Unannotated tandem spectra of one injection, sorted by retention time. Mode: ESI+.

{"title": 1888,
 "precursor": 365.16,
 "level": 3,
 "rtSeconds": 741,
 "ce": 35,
 "mass_to_charge": [347.2272, 305.1061, 275.3181, 245.1996, 203.1283, 184.8151],
 "intensity": [92, 100, 4, 8, 12, 4]}

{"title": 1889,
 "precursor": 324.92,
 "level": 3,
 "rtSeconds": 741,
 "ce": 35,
 "mass_to_charge": [162.8384, 144.9391, 103.0732],
 "intensity": [86, 100, 46]}

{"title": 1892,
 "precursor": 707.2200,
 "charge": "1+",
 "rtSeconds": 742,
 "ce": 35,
 "mass_to_charge": [688.2014, 646.1235, 587.1293, 568.0837, 497.8898, 397.9868, 397.0459, 365.1326],
 "intensity": [1, 2, 1, 1, 2, 2, 3, 100]}

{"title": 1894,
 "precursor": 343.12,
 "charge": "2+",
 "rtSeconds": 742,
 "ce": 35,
 "mass_to_charge": [324.9637, 324.2291, 306.4724, 180.7050, 162.9051],
 "intensity": [100, 11, 4, 5, 13]}

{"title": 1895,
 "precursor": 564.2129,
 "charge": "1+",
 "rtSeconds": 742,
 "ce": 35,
 "mass_to_charge": [546.7509, 495.0419, 467.2095, 365.3739, 222.2348],
 "intensity": [30, 81, 100, 63, 64]}

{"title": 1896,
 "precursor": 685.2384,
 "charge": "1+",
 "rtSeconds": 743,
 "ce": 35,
 "mass_to_charge": [677.9910, 669.1771, 651.1144, 648.8270, 598.8449, 588.8005, 534.6899, 489.2803, 487.8671, 466.1780, 465.2664, 344.9045, 344.1938, 343.3827],
 "intensity": [18, 100, 23, 40, 34, 41, 43, 19, 26, 87, 45, 34, 20, 19]}

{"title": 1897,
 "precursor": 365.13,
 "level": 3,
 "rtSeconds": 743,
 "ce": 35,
 "mass_to_charge": [347.1161, 305.1204, 287.1580, 244.9874, 203.1205],
 "intensity": [81, 100, 1, 4, 21]}

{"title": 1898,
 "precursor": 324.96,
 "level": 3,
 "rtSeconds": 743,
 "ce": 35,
 "mass_to_charge": [163.2411],
 "intensity": [100]}

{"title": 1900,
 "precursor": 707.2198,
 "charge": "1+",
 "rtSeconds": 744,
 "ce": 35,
 "mass_to_charge": [587.0112, 498.4830, 480.9739, 396.8787, 365.2031],
 "intensity": [1, 1, 1, 2, 100]}

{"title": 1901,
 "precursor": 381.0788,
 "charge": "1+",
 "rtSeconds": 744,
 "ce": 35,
 "mass_to_charge": [363.1754, 333.9525, 264.8514],
 "intensity": [100, 19, 20]}

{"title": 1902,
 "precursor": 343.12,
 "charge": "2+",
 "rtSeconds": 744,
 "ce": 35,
 "mass_to_charge": [325.5981, 324.8638, 306.7756, 305.7168, 288.8622, 270.9891, 204.2002, 180.7900, 162.8919],
 "intensity": [1, 100, 2, 1, 3, 2, 1, 7, 18]}

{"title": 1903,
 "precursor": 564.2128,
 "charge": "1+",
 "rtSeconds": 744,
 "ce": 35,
 "mass_to_charge": [547.0930, 494.7651, 468.8386, 467.1503, 448.9891, 426.7914, 347.2044, 222.0393],
 "intensity": [97, 10, 31, 100, 41, 20, 14, 9]}

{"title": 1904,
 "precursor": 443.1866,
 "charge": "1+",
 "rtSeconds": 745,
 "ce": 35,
 "mass_to_charge": [397.0112, 389.2120, 382.8763, 373.1682, 345.1191, 330.2408, 327.0399, 309.8755, 271.8272, 221.9428, 203.9523],
 "intensity": [100, 1, 1, 1, 5, 1, 2, 2, 2, 15, 4]}

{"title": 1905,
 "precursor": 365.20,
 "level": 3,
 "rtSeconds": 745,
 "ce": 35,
 "mass_to_charge": [347.1898, 335.0368, 317.3423, 305.0610, 275.2417, 245.0252, 203.0600, 184.9797],
 "intensity": [100, 1, 3, 100, 3, 8, 7, 10]}

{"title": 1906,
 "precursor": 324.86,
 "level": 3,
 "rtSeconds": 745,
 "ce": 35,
 "mass_to_charge": [306.9170, 162.9203],
 "intensity": [39, 100]}

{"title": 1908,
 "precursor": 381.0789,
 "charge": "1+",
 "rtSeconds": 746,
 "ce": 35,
 "mass_to_charge": [363.1203, 335.0156, 320.2024, 302.3327, 191.7705, 117.8399],
 "intensity": [100, 62, 14, 57, 17, 35]}

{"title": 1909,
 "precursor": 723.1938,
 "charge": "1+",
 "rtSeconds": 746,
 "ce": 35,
 "mass_to_charge": [687.0720, 663.8304, 624.8251, 608.3429, 553.1512, 382.1581, 381.2780],
 "intensity": [33, 26, 43, 57, 77, 74, 100]}

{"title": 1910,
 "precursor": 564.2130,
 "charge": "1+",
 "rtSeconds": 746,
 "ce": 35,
 "mass_to_charge": [504.5153, 467.2521, 462.6723, 449.1551, 397.0453, 344.3113, 286.8540, 246.0753, 226.9796, 185.9958],
 "intensity": [21, 70, 33, 42, 15, 27, 100, 74, 26, 15]}

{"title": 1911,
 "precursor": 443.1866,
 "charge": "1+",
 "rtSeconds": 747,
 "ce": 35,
 "mass_to_charge": [407.1988, 397.0803, 383.3859, 353.0091, 332.4009, 290.7946, 256.9389, 221.9597, 203.9690, 167.7937],
 "intensity": [2, 100, 2, 3, 5, 1, 1, 16, 8, 2]}

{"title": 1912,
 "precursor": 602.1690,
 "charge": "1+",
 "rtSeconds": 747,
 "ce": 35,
 "mass_to_charge": [381.0161, 274.1946, 219.8167],
 "intensity": [100, 30, 88]}

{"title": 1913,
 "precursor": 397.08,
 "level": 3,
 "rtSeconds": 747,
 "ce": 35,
 "mass_to_charge": [366.9926, 349.1393, 336.7021, 331.0123, 318.9041, 307.0599, 302.7570, 288.8521, 277.0277, 258.8460, 162.9071],
 "intensity": [6, 29, 100, 46, 4, 6, 10, 13, 94, 4, 13]}

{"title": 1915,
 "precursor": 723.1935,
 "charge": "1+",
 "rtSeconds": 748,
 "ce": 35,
 "mass_to_charge": [624.3361, 503.0824, 484.9599, 382.1952, 381.1680, 343.1100],
 "intensity": [56, 42, 28, 76, 100, 90]}

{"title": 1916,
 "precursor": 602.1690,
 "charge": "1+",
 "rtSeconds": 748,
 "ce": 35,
 "mass_to_charge": [381.3438, 293.1216],
 "intensity": [100, 28]}

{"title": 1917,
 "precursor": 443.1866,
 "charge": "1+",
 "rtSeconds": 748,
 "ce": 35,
 "mass_to_charge": [425.1111, 407.4922, 399.1528, 396.9911, 383.3086, 372.0149, 362.2166, 342.4171, 336.9642, 226.1846, 222.0898],
 "intensity": [3, 1, 1, 100, 1, 1, 1, 2, 2, 1, 5]}

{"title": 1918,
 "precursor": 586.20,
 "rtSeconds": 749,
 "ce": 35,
 "mass_to_charge": [497.9688, 490.0974, 478.1304, 398.3387, 377.1329, 365.1899],
 "intensity": [3, 10, 2, 3, 1, 100]}

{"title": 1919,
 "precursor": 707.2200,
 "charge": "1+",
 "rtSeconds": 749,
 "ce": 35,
 "mass_to_charge": [690.0862, 570.2888, 569.0526, 541.9852, 500.1053, 399.0430, 366.2228, 365.1696],
 "intensity": [2, 2, 1, 1, 3, 4, 78, 100]}

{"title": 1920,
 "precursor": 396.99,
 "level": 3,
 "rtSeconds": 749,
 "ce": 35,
 "mass_to_charge": [379.3102, 378.6217, 349.2199, 336.8889, 331.0009, 318.8410, 307.0838, 277.1081],
 "intensity": [2, 11, 2, 100, 59, 14, 17, 99]}

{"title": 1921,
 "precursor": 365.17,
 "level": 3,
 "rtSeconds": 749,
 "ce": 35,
 "mass_to_charge": [348.3369, 347.1179, 319.2716, 306.1282, 305.2285, 269.7185, 245.1899, 202.9368],
 "intensity": [21, 61, 9, 57, 100, 7, 8, 4]}

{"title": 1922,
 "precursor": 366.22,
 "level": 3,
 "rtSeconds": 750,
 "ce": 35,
 "mass_to_charge": [348.2827, 306.0244, 203.0736],
 "intensity": [96, 100, 15]}

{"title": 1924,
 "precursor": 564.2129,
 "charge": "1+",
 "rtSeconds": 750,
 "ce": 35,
 "mass_to_charge": [545.9512, 519.1321, 507.3177, 426.2243, 346.0806, 345.1322, 343.0661, 240.3003, 222.1706, 203.9397],
 "intensity": [14, 10, 100, 21, 17, 86, 7, 20, 67, 54]}

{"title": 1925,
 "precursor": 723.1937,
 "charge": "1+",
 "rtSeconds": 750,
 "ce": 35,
 "mass_to_charge": [706.5202, 626.1232, 619.2378, 613.1998, 544.5174, 391.7951, 382.0352, 381.1594],
 "intensity": [5, 27, 22, 25, 11, 5, 58, 100]}

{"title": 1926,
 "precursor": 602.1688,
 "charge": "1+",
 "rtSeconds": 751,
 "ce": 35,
 "mass_to_charge": [466.2700, 445.7390, 423.0515, 381.0208, 275.0355],
 "intensity": [45, 34, 38, 100, 35]}

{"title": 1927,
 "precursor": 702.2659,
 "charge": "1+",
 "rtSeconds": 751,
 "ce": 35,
 "mass_to_charge": [614.0762, 481.0917, 480.3481, 420.8723, 381.0291, 359.9878, 359.1339, 300.1663],
 "intensity": [88, 30, 32, 100, 49, 82, 11, 18]}

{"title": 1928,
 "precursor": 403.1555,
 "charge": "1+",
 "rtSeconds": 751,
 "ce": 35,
 "mass_to_charge": [365.0746, 342.9442, 325.0471, 288.9460, 180.8206],
 "intensity": [3, 100, 12, 4, 3]}

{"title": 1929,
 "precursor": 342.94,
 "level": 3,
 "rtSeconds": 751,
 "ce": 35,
 "mass_to_charge": [271.0562, 180.5416],
 "intensity": [100, 64]}

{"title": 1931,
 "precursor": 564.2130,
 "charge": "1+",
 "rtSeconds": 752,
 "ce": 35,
 "mass_to_charge": [518.3442, 447.9421, 433.3820, 325.1431, 293.1209, 204.1396],
 "intensity": [21, 73, 55, 100, 32, 28]}

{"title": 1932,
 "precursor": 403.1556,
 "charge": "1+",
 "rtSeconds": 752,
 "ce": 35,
 "mass_to_charge": [385.0102, 343.0641, 324.8445, 289.0104, 259.0063],
 "intensity": [18, 100, 19, 2, 3]}

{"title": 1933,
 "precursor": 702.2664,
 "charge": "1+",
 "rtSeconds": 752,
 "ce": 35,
 "mass_to_charge": [540.1450, 481.1541, 479.0751],
 "intensity": [9, 100, 42]}

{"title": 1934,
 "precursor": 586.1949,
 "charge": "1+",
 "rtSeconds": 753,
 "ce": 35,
 "mass_to_charge": [568.1299, 529.6568, 497.9345, 465.9316, 455.1116, 378.3914, 365.2120],
 "intensity": [7, 4, 5, 5, 3, 9, 100]}

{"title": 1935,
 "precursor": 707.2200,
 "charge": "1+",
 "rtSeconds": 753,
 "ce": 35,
 "mass_to_charge": [648.2669, 610.2812, 587.9926, 399.4196, 366.2883, 365.2182, 347.9625, 306.3627],
 "intensity": [2, 1, 1, 2, 82, 100, 4, 1]}

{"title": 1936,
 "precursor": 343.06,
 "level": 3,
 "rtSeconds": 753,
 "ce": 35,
 "mass_to_charge": [325.1057, 180.7000],
 "intensity": [100, 15]}

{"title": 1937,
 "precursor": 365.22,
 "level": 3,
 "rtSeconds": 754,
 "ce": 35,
 "mass_to_charge": [348.3483, 347.0322, 335.3041, 318.2358, 306.1609, 305.1748, 204.0885, 203.0042, 186.0083, 185.0413, 166.9798],
 "intensity": [20, 51, 27, 6, 100, 65, 12, 50, 9, 4, 6]}

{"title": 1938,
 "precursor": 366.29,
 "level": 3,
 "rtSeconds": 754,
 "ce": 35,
 "mass_to_charge": [348.2435, 336.2347, 306.0014, 305.1319, 203.9553],
 "intensity": [75, 7, 100, 4, 12]}

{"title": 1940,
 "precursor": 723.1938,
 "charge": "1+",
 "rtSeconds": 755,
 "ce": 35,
 "mass_to_charge": [677.4414, 625.3000, 623.9268, 618.8958, 561.3702, 397.3301, 381.1768, 292.2195],
 "intensity": [2, 5, 4, 1, 1, 2, 100, 2]}

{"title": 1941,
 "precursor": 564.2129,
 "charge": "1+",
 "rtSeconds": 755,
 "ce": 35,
 "mass_to_charge": [547.5959, 545.1445, 507.4339, 504.7681, 504.1514, 498.4068, 478.0981, 445.3963, 406.2410, 384.2158, 343.0564, 222.1570],
 "intensity": [66, 18, 28, 42, 33, 53, 50, 53, 100, 14, 13, 16]}

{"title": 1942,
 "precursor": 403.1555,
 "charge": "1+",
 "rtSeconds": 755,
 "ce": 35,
 "mass_to_charge": [384.9280, 342.8937, 324.7807, 305.1242, 240.7543],
 "intensity": [9, 100, 11, 3, 2]}

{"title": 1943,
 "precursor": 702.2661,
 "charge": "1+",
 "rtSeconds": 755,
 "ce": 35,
 "mass_to_charge": [648.6939],
 "intensity": [100]}

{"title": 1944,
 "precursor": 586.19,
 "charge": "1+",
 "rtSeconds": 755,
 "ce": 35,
 "mass_to_charge": [568.1304, 498.1522, 488.8942, 365.2108, 347.1915, 217.0183, 184.8286],
 "intensity": [5, 7, 4, 100, 5, 1, 2]}

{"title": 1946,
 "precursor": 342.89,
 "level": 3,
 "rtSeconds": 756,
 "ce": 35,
 "mass_to_charge": [325.1246, 263.0196],
 "intensity": [67, 100]}

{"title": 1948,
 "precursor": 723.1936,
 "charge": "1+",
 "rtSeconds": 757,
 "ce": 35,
 "mass_to_charge": [709.8156, 663.1359, 508.2756, 500.8889, 381.1445, 317.7560],
 "intensity": [9, 2, 1, 2, 100, 2]}

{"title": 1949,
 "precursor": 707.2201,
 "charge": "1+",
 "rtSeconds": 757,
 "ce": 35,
 "mass_to_charge": [610.2117, 588.2495, 489.0468, 487.2267, 366.2708, 365.2384, 305.2041],
 "intensity": [2, 2, 1, 3, 81, 100, 2]}

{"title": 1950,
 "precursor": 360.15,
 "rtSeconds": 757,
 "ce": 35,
 "mass_to_charge": [343.0156, 324.6586, 288.9995, 272.1006],
 "intensity": [100, 3, 2, 2]}

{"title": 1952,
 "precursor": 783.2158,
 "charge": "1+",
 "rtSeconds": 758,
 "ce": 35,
 "mass_to_charge": [765.5291, 747.3489, 745.3049, 687.0515, 665.5999, 441.0892, 439.1457, 405.0875, 364.8009],
 "intensity": [8, 5, 6, 6, 11, 100, 17, 3, 10]}

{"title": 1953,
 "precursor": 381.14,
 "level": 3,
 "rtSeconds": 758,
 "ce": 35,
 "mass_to_charge": [206.9331],
 "intensity": [100]}

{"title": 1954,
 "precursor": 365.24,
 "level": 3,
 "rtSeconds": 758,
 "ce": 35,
 "mass_to_charge": [348.1479, 347.2322, 336.2267, 317.3058, 306.2689, 305.2003, 275.0293, 245.1711, 204.0122, 203.0095],
 "intensity": [74, 100, 3, 5, 46, 56, 5, 1, 4, 20]}

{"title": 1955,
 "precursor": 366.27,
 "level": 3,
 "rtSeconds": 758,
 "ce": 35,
 "mass_to_charge": [348.3625, 306.0948, 204.0512, 144.1416],
 "intensity": [62, 100, 31, 14]}

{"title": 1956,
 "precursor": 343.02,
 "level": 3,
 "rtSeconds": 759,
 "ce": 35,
 "mass_to_charge": [324.8697],
 "intensity": [100]}

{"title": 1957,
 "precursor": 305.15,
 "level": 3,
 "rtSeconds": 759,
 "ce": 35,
 "mass_to_charge": [275.0501, 269.1778, 245.1360, 184.9279, 143.0587],
 "intensity": [3, 1, 100, 8, 1]}

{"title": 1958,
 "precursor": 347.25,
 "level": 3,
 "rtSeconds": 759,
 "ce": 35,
 "mass_to_charge": [317.0370, 203.0473],
 "intensity": [100, 70]}

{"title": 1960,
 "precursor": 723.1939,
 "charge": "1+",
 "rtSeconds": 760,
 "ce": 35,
 "mass_to_charge": [705.8942, 677.2585, 661.7382, 649.9234, 623.9527, 602.1443, 552.3608, 501.0992, 489.1360, 468.2793, 398.2986, 381.0958],
 "intensity": [1, 2, 1, 1, 1, 2, 3, 2, 5, 3, 3, 100]}

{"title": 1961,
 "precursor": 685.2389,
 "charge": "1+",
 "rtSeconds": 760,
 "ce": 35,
 "mass_to_charge": [667.0925, 666.4418, 648.8262, 648.0968, 527.2101, 504.9551, 487.1730, 464.0541, 463.1973, 443.7710, 342.9280, 324.9076],
 "intensity": [100, 10, 24, 3, 2, 13, 21, 10, 3, 3, 37, 32]}

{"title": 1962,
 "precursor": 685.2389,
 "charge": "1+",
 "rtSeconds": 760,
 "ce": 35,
 "mass_to_charge": [667.4020, 613.7141, 507.4028, 465.2094, 452.1605, 343.0524],
 "intensity": [55, 70, 40, 100, 34, 43]}

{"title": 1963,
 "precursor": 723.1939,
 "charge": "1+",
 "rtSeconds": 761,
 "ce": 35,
 "mass_to_charge": [655.8605, 627.3269, 626.0375, 567.0175, 559.4538, 504.1846, 383.1849, 382.1954, 381.1635],
 "intensity": [8, 41, 9, 6, 16, 18, 100, 72, 89]}

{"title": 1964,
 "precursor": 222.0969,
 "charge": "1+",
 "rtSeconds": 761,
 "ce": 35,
 "mass_to_charge": [203.9970, 185.9972],
 "intensity": [100, 1]}

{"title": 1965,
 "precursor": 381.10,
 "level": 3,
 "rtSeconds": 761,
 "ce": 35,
 "mass_to_charge": [111.3851],
 "intensity": [100]}

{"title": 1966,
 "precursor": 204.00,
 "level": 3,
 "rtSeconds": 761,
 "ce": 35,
 "mass_to_charge": [186.0319, 167.9345, 143.8380, 137.9797, 126.0021, 83.9829],
 "intensity": [100, 34, 2, 2, 36, 1]}

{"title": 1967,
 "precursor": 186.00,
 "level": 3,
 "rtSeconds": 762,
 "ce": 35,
 "mass_to_charge": [167.9257, 143.9837, 138.0413],
 "intensity": [100, 14, 38]}

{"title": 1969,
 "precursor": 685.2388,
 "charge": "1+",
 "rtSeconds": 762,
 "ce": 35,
 "mass_to_charge": [667.4031, 666.7824, 649.1093, 594.9117, 591.5686, 505.1673, 464.3853, 463.0349, 342.8004],
 "intensity": [8, 100, 34, 3, 8, 10, 3, 8, 33]}

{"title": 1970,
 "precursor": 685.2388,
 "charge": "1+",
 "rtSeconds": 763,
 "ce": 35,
 "mass_to_charge": [667.9341, 639.6700, 587.8580, 551.7646, 465.2684, 464.3904, 461.9569, 404.9261, 343.9034],
 "intensity": [100, 63, 86, 32, 60, 48, 39, 52, 94]}

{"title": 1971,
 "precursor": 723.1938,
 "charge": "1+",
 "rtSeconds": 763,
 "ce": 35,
 "mass_to_charge": [689.1191, 535.7542, 383.1401, 382.0894, 381.4188],
 "intensity": [7, 13, 75, 100, 39]}

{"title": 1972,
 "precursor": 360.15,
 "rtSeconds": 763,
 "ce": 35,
 "mass_to_charge": [343.1202, 342.4077, 328.8919, 328.2595, 325.2254, 307.0935, 300.2281, 289.0996, 270.1736, 132.0048],
 "intensity": [100, 31, 2, 8, 5, 1, 3, 6, 5, 1]}

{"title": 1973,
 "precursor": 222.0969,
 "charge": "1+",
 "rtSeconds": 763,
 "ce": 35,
 "mass_to_charge": [203.9892, 186.1069],
 "intensity": [100, 1]}

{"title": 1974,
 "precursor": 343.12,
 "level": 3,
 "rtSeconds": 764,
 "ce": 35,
 "mass_to_charge": [162.9712],
 "intensity": [100]}

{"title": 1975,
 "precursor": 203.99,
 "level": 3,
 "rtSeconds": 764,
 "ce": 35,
 "mass_to_charge": [185.9621, 167.8826, 137.9620, 125.9804],
 "intensity": [100, 31, 3, 42]}

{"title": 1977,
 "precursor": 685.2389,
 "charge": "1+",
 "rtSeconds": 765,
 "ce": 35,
 "mass_to_charge": [666.8187, 612.4472, 504.9885, 486.8435, 343.0484, 324.9297],
 "intensity": [100, 21, 52, 38, 90, 49]}

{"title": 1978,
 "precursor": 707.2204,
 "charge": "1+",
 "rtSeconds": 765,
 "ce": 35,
 "mass_to_charge": [587.2153, 365.1488],
 "intensity": [1, 100]}

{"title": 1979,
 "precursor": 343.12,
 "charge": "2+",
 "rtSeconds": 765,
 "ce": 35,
 "mass_to_charge": [324.8440, 306.8540, 304.7478, 288.6377, 271.0359, 180.6774, 162.9262, 145.0042],
 "intensity": [100, 3, 1, 2, 2, 5, 18, 2]}

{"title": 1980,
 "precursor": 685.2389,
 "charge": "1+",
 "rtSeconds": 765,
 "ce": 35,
 "mass_to_charge": [667.8940, 649.7949, 642.8644, 595.4658, 588.1255, 570.4059, 487.7418, 465.2253, 396.2167, 344.3539, 343.1756, 326.2498, 325.0232],
 "intensity": [100, 38, 14, 18, 45, 24, 5, 8, 5, 10, 27, 18, 7]}

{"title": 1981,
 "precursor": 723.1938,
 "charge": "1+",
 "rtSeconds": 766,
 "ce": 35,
 "mass_to_charge": [689.1579, 532.7330, 383.2535, 382.1857, 380.9777, 211.0883],
 "intensity": [12, 31, 100, 87, 26, 33]}

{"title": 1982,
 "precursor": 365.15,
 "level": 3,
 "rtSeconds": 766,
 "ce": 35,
 "mass_to_charge": [347.2283, 317.3568, 305.1236, 287.3999, 275.0234, 259.0593, 245.1600, 203.1447, 184.9604],
 "intensity": [86, 1, 100, 3, 4, 2, 6, 15, 9]}

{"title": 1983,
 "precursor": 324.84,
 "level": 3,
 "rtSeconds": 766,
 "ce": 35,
 "mass_to_charge": [307.1143, 289.1121, 281.1991, 264.8892, 263.3388, 219.0269, 162.8829],
 "intensity": [32, 36, 35, 56, 72, 62, 100]}

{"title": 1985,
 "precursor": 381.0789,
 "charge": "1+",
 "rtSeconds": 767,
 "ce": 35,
 "mass_to_charge": [363.4456, 336.2310, 321.0757, 301.9353, 258.9168],
 "intensity": [53, 41, 47, 100, 75]}

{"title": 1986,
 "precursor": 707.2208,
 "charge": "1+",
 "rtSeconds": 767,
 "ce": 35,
 "mass_to_charge": [365.2335],
 "intensity": [100]}

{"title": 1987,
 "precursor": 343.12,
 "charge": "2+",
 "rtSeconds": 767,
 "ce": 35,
 "mass_to_charge": [325.0291, 324.3789, 307.0371, 288.8279, 270.8824, 187.2596, 181.1028, 180.4850, 169.2668, 162.9457, 144.8224],
 "intensity": [100, 26, 4, 3, 4, 2, 1, 3, 1, 13, 1]}

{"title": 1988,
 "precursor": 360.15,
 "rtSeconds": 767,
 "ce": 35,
 "mass_to_charge": [342.8723, 329.3242, 324.8750, 306.8288, 288.9878, 278.2485, 180.9385],
 "intensity": [100, 2, 6, 4, 4, 1, 1]}

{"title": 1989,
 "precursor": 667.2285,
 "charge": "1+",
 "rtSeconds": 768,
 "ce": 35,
 "mass_to_charge": [648.9758, 569.0447, 525.5117, 516.3804, 505.1003, 504.2385, 486.8765, 468.7990, 365.9321, 365.3317, 364.1579, 343.2248],
 "intensity": [100, 2, 14, 5, 16, 11, 3, 4, 8, 17, 6, 12]}

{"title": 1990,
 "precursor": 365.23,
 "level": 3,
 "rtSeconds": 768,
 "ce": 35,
 "mass_to_charge": [347.2105, 335.3180, 305.1539, 245.3253, 203.0519],
 "intensity": [94, 5, 100, 1, 22]}

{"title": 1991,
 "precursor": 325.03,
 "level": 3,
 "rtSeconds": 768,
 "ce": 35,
 "mass_to_charge": [281.3133, 163.0811, 144.9758, 118.6186],
 "intensity": [100, 42, 46, 63]}

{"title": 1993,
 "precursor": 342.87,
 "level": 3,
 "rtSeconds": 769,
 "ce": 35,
 "mass_to_charge": [324.7712, 319.5435, 295.3281, 257.4283, 163.1526],
 "intensity": [91, 47, 100, 75, 68]}

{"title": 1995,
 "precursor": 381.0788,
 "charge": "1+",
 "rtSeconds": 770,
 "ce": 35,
 "mass_to_charge": [363.2400, 351.0086, 301.9724, 284.9292, 222.1258, 167.9271],
 "intensity": [100, 9, 39, 8, 17, 9]}

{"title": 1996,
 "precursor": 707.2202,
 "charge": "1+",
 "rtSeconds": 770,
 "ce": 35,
 "mass_to_charge": [365.1523],
 "intensity": [100]}

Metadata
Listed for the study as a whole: food metagenome, blank sample
Mass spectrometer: LTQ-FT (Thermo Fisher Scientific)
This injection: food: Liquid milk; organism: food metagenome
Dataset: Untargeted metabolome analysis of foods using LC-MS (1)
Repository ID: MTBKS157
